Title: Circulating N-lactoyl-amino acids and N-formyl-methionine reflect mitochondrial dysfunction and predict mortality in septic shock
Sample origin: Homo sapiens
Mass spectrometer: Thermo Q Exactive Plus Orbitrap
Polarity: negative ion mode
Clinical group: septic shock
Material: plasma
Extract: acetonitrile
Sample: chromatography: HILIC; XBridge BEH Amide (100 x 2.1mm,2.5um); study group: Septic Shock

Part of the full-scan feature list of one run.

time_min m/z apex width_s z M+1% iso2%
3.92 199.171 8.9e4 17 - - -
3.92 156.030 8.3e4 5 - - -
3.92 111.009 8.1e4 18 - - -
3.92 161.082 7.2e4 5 - - -
3.92 171.832 6.9e4 6 - - -
3.92 196.843 6.8e4 13 - - -
3.92 173.004 6.7e4 14 - - -
3.94 83.025 9.3e5 24 - - -
3.94 85.030 6.1e5 8 - - -
3.94 528.153 2.4e5 6 - - -
3.94 279.099 2.4e5 6 - - -
3.94 296.063 1.9e5 11 - - -
3.94 195.087 1.6e5 8 - - -
3.94 123.045 1.4e5 12 - - -
3.94 104.032 1.3e5 7 - - -
3.94 269.140 1.1e5 7 - - -
3.94 415.844 1.0e5 7 - - -
3.94 243.098 6.4e4 6 - - -
3.96 500.082 7.4e5 10 1 16 30
3.96 330.138 6.6e5 6 1 17 -
3.96 608.147 4.9e5 7 1 23 -
3.96 855.229 3.9e5 8 1 39 -
3.96 143.035 3.5e5 6 - - -
3.96 441.213 3.4e5 6 1 21 -
3.96 616.133 3.2e5 5 - - -
3.96 301.003 3.2e5 5 - - -
3.96 542.119 3.0e5 6 - - -
3.96 160.062 2.6e5 7 - - -
3.96 236.057 2.1e5 7 - - -
3.96 365.090 1.9e5 6 - - -
3.96 544.033 1.9e5 7 - - -
3.96 108.022 1.5e5 10 - - -
3.96 548.236 1.2e5 5 - - -
3.96 416.402 9.8e4 8 - - -
3.96 490.052 9.2e4 9 - - -
3.96 516.045 8.5e4 7 - - -
3.96 113.036 8.0e4 18 - - -
3.96 170.057 7.9e4 7 - - -
3.96 438.101 6.7e4 6 - - -
3.96 913.187 6.4e4 6 - - -
3.98 144.030 3.0e5 6 - - -
3.98 532.037 2.6e5 8 1 19 64
3.98 223.040 2.1e5 6 - - -
3.98 590.190 2.0e5 7 1 29 -
3.98 215.068 1.6e5 10 - - -
3.98 189.045 1.1e5 6 - - -
3.98 205.108 8.3e4 6 - - -
3.98 552.129 6.9e4 5 - - -
3.98 591.993 6.4e4 6 - - -
3.98 589.194 5.9e4 5 - - -
3.98 287.150 5.8e4 5 - - -
4.00 187.073 3.4e5 6 - - -
4.00 131.071 3.1e5 13 - - -
4.00 613.906 2.0e5 6 - - -
4.00 91.030 1.9e5 5 - - -
4.00 230.089 1.5e5 6 - - -
4.00 648.124 1.5e5 6 - - -
4.00 520.140 1.2e5 6 - - -
4.00 685.927 8.9e4 7 - - -
4.00 589.996 6.6e4 7 - - -
4.00 175.098 6.6e4 6 - - -
4.00 174.114 5.2e4 5 - - -
4.02 84.951 4.5e5 30 - - -
4.02 209.013 2.4e5 6 - - -
4.02 282.990 1.5e5 6 - - -
4.02 452.097 1.2e5 10 - - -
4.02 549.118 1.0e5 5 - - -
4.02 271.155 8.5e4 5 - - -
4.02 386.088 8.2e4 13 - - -
4.02 479.115 7.5e4 7 - - -
4.02 185.022 7.4e4 5 - - -
4.02 127.001 7.0e4 12 - - -
4.02 618.155 6.9e4 6 - - -
4.03 111.020 5.4e5 6 - - -
4.03 155.010 4.9e5 6 - - -
4.03 227.104 4.3e5 6 - - -
4.03 391.034 2.9e5 5 - - -
4.03 604.169 2.8e5 5 - - -
4.03 228.065 2.1e5 8 - - -
4.03 379.069 7.7e4 5 - - -
4.03 597.208 7.1e4 5 - - -
4.05 514.137 9.0e5 5 - - -
4.05 443.157 8.9e5 6 1 18 -
4.05 302.110 7.8e5 7 - - -
4.05 147.030 3.9e5 16 - - -
4.05 220.065 3.7e5 6 - - -
4.05 240.074 3.1e5 7 - - -
4.05 116.051 2.9e5 7 - - -
4.05 327.652 2.8e5 6 - - -
4.05 513.141 2.4e5 5 - - -
4.05 216.981 1.8e5 7 - - -
4.05 239.060 1.8e5 7 - - -
4.05 338.089 1.5e5 5 - - -
4.05 363.075 1.3e5 9 - - -
4.05 281.104 1.1e5 9 - - -
4.07 88.997 8.8e5 5 - - -
4.07 92.030 8.0e5 8 - - -
4.07 199.805 7.9e5 8 - - -
4.07 165.019 7.6e5 7 - - -
4.07 121.030 5.4e5 99 1 11 -
4.07 92.024 4.9e5 7 - - -
4.07 162.839 4.3e5 9 - - -
4.07 289.084 3.9e5 5 - - -
4.07 259.013 3.7e5 10 - - -
4.07 342.066 3.6e5 6 - - -
4.07 261.041 3.4e5 7 - - -
4.07 222.078 3.3e5 6 - - -
4.07 599.224 2.7e5 7 - - -
4.07 98.949 2.6e5 44 - - -
4.07 292.047 2.6e5 5 - - -
4.07 217.053 2.5e5 5 - - -
4.07 286.074 2.0e5 5 - - -
4.07 289.038 1.9e5 6 - - -
4.07 219.068 1.8e5 7 - - -
4.07 196.029 1.5e5 6 - - -
4.07 283.119 1.2e5 7 - - -
4.07 601.221 1.1e5 5 - - -
4.07 366.109 1.1e5 8 - - -
4.07 367.151 7.6e4 7 - - -
4.07 158.061 5.6e4 9 - - -
4.09 260.082 9.8e5 7 - - -
4.09 276.077 7.7e5 7 1 13 33
4.09 182.066 7.0e5 6 - - -
4.09 93.039 6.9e5 7 - - -
4.09 207.058 6.8e5 7 - - -
4.09 185.076 6.3e5 6 - - -
4.09 71.014 5.6e5 6 - - -
4.09 174.038 5.5e5 10 - - -
4.09 314.994 4.3e5 5 - - -
4.09 283.030 2.6e5 9 - - -
4.09 149.993 2.2e5 10 - - -
4.09 285.146 2.1e5 10 - - -
4.09 181.019 2.1e5 5 - - -
4.09 247.063 1.9e5 9 - - -
4.09 537.234 1.7e5 8 - - -
4.09 291.996 1.7e5 8 - - -
4.09 319.000 1.5e5 5 - - -
4.09 273.986 1.5e5 9 - - -
4.09 246.075 1.3e5 10 - - -
4.09 212.079 1.1e5 7 - - -
4.09 288.986 1.0e5 10 - - -
4.09 270.976 7.2e4 9 - - -
4.11 196.048 9.9e5 6 - - -
4.11 179.056 9.4e5 8 - - -
4.11 227.033 9.3e5 5 - - -
4.11 155.002 8.6e5 14 - - -
4.11 425.147 8.0e5 7 1 23 -
4.11 118.031 7.9e5 8 - - -
4.11 115.020 6.1e5 7 - - -
4.11 74.024 5.8e5 7 - - -
4.11 277.015 5.3e5 6 - - -
4.11 367.105 4.8e5 9 - - -
4.11 195.066 3.3e5 7 - - -
4.11 328.140 3.2e5 7 - - -
4.11 493.146 2.6e5 7 - - -
4.11 272.098 2.5e5 7 - - -
4.11 424.151 2.5e5 6 - - -
4.11 144.046 2.4e5 12 - - -
4.11 209.067 2.0e5 10 - - -
4.11 359.081 2.0e5 8 - - -
4.11 269.088 1.9e5 7 - - -
4.11 222.030 1.4e5 6 - - -
4.11 125.001 1.0e5 6 - - -
4.11 275.114 9.5e4 7 - - -
4.13 364.128 9.9e5 6 - - -
4.13 360.077 8.5e5 8 - - -
4.13 719.888 6.3e5 6 1 18 61
4.13 357.067 6.1e5 8 - - -
4.13 160.040 5.4e5 7 - - -
4.13 337.057 5.3e5 6 1 17 59
4.13 351.110 5.2e5 8 - - -
4.13 315.076 4.9e5 5 - - -
4.13 221.012 4.3e5 6 - - -
4.13 171.027 3.7e5 10 - - -
4.13 196.082 3.6e5 3 - - -
4.13 103.075 3.6e5 5 - - -
4.13 366.125 3.5e5 5 - - -
4.13 427.161 3.4e5 7 - - -
4.13 335.116 2.9e5 7 - - -
4.13 389.152 2.5e5 6 - - -
4.13 309.086 2.4e5 6 - - -
4.13 114.024 2.2e5 7 - - -
4.13 117.034 1.9e5 9 - - -
4.13 176.002 1.8e5 6 - - -
4.13 350.114 1.6e5 6 - - -
4.13 146.061 1.6e5 7 - - -
4.13 527.286 1.4e5 9 - - -
4.13 262.986 1.3e5 8 - - -
4.13 245.114 1.2e5 12 - - -
4.13 212.033 1.1e5 6 - - -
4.13 129.092 8.4e4 73 - - -
4.15 627.375 9.5e5 7 1 45 9
4.15 207.077 6.6e5 8 - - -
4.15 103.044 5.7e5 7 - - -
4.15 205.078 5.4e5 5 - - -
4.15 267.109 5.0e5 5 - - -
4.15 217.080 4.8e5 5 - - -
4.15 106.050 4.5e5 5 - - -
4.15 202.068 3.8e5 6 - - -
4.15 185.043 3.8e5 9 - - -
